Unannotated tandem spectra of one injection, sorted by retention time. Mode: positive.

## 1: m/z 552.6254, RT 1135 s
359.864	22
361.877	100
362.923	16
455.220	20
491.073	19
491.664	23
493.653	16
494.160	18
495.104	23
523.902	23

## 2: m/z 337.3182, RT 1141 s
143.079	25
189.058	80
205.078	100
206.098	17
221.067	12
231.047	29
249.062	33
267.049	85
268.055	10
293.839	15

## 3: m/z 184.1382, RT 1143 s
124.025	2
128.089	47
141.063	3
142.076	100
143.007	3
154.960	10
160.046	7
163.897	3
166.100	3
166.928	2

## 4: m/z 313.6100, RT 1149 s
109.095	100
177.079	23
221.193	19
234.966	26
239.170	25
257.255	42
274.242	27
283.709	24
285.803	26
311.703	21

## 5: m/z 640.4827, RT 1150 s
196.143	100
214.128	45
314.178	8
399.241	5
427.203	34
444.960	5
527.209	19
612.182	18
617.866	5
624.797	8

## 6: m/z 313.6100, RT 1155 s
112.085	29
123.160	100
135.116	22
139.157	19
151.143	34
232.991	18
239.278	19
257.240	18
280.837	28
287.002	19

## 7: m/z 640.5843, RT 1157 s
196.098	100
197.104	11
214.098	49
214.214	14
215.090	11
427.264	46
527.154	16
528.135	12
528.399	12
612.204	18

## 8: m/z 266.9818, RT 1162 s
143.083	44
189.099	100
190.051	22
205.073	73
206.001	16
220.024	16
221.053	27
230.938	11
247.962	17
250.082	24

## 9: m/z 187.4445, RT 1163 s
114.979	85
115.965	18
124.893	29
135.926	56
142.957	82
143.984	10
153.863	13
158.932	19
163.910	100
181.835	40

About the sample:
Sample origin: Fungi
Acquired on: amaZon X
Preparation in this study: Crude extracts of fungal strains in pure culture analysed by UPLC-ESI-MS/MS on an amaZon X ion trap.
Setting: root endosphere isolate
Material: crude extract of pure fungal culture
Method: UPLC-ESI-MS/MS, amaZon X
Dataset: Metabolomics-based chemotaxonomy of root endophytic fungi - UPLC-ESI-MS/MS dataset
Tags: Endophytes, Fungi
